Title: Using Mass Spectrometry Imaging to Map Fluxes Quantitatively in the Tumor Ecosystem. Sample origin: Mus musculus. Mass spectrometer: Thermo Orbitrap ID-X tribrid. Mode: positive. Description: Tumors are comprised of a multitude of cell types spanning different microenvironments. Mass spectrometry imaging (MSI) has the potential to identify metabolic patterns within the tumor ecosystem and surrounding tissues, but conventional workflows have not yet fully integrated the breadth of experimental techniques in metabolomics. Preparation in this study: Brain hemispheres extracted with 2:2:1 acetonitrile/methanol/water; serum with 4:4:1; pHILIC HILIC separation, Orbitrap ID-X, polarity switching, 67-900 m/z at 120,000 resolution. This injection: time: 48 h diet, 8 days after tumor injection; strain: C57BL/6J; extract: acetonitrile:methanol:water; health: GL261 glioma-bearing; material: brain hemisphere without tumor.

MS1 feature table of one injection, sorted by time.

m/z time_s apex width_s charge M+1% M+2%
134.031 269 3.4e3 10 - - -
105.037 269 2.7e3 8 - - -
418.139 269 2.7e3 8 - - -
275.123 269 2.4e3 13 - - -
228.123 269 2.3e3 17 - - -
104.052 270 4.3e4 10 - - -
150.055 270 4.3e4 12 - - -
102.055 270 3.3e4 10 - - -
166.086 270 2.2e4 10 - - -
119.016 270 2.1e4 10 - - -
616.177 270 1.2e4 38 1 40 -
95.060 270 9.8e3 17 - - -
310.176 270 7.4e3 25 - - -
145.985 270 7.2e3 11 - - -
177.087 270 7.0e3 6 - - -
103.955 270 6.9e3 19 - - -
150.053 270 6.3e3 13 - - -
246.095 270 6.2e3 19 - - -
203.139 270 5.6e3 12 - - -
150.052 270 5.6e3 10 - - -
148.096 270 4.4e3 29 - - -
131.118 270 4.4e3 10 - - -
270.144 270 4.3e3 13 - - -
361.146 270 4.2e3 12 - - -
204.087 272 3.8e4 29 1 12 -
224.113 272 3.4e4 11 - - -
254.080 272 2.1e4 13 - - -
203.103 272 1.9e4 13 - - -
186.076 272 1.2e4 13 - - -
237.054 272 1.1e4 8 - - -
222.097 272 1.1e4 15 - - -
139.050 272 1.0e4 10 - - -
115.050 272 7.6e3 10 - - -
168.065 272 6.8e3 23 - - -
126.055 272 6.5e3 13 - - -
243.134 272 4.3e3 10 - - -
188.091 272 4.3e3 12 - - -
194.102 272 4.2e3 10 - - -
105.074 272 4.0e3 15 - - -
133.060 272 3.8e3 10 - - -
276.062 272 3.5e3 15 - - -
159.113 272 2.7e3 12 - - -
112.075 272 2.5e3 17 - - -
377.215 272 2.4e3 19 - - -
171.110 274 2.1e4 35 - - -
132.080 274 6.9e3 13 - - -
241.151 274 6.7e3 34 - - -
176.971 274 4.7e3 21 - - -
151.096 274 4.7e3 21 - - -
129.102 274 4.0e3 25 - - -
430.156 274 3.4e3 13 - - -
195.088 274 2.9e3 15 - - -
154.123 274 2.6e3 19 - - -
268.099 276 5.4e4 11 - - -
91.028 276 3.2e4 47 - - -
146.978 276 1.9e4 29 - - -
512.174 276 1.2e4 10 - - -
266.070 276 7.8e3 13 - - -
210.134 276 5.8e3 29 - - -
236.070 276 4.9e3 21 - - -
473.178 276 4.6e3 10 - - -
275.160 276 3.9e3 15 - - -
94.039 276 3.2e3 13 - - -
158.081 276 2.9e3 35 - - -
239.135 276 2.7e3 23 - - -
77.013 276 2.4e3 38 - - -
455.181 278 2.7e4 13 1 19 -
188.128 278 1.1e4 17 - - -
91.054 278 1.1e4 10 - - -
103.075 278 9.2e3 25 - - -
194.117 278 5.7e3 17 - - -
348.066 278 4.9e3 8 - - -
444.404 278 4.3e3 46 - - -
147.984 278 4.2e3 21 - - -
229.166 278 2.9e3 11 - - -
245.161 280 6.0e4 13 1 12 -
159.092 280 4.2e4 13 - - -
95.024 280 3.9e4 11 - - -
132.081 280 2.9e4 11 - - -
104.070 280 2.7e4 17 - - -
146.058 280 2.4e4 11 - - -
189.071 280 2.0e4 13 - - -
113.048 280 1.7e4 11 - - -
123.964 280 1.6e4 11 - - -
94.040 280 1.2e4 11 - - -
95.060 280 1.2e4 10 - - -
144.079 280 1.1e4 15 - - -
93.045 280 1.0e4 13 - - -
117.057 280 9.8e3 13 - - -
158.154 280 9.0e3 13 - - -
160.076 280 8.3e3 10 - - -
409.187 280 8.2e3 8 - - -
142.065 280 8.2e3 10 - - -
123.100 280 7.0e3 33 - - -
376.212 280 6.9e3 31 - - -
194.102 280 6.8e3 23 - - -
170.117 280 5.8e3 42 - - -
282.048 280 5.6e3 11 - - -
95.023 280 5.5e3 11 - - -
448.026 280 5.4e3 8 - - -
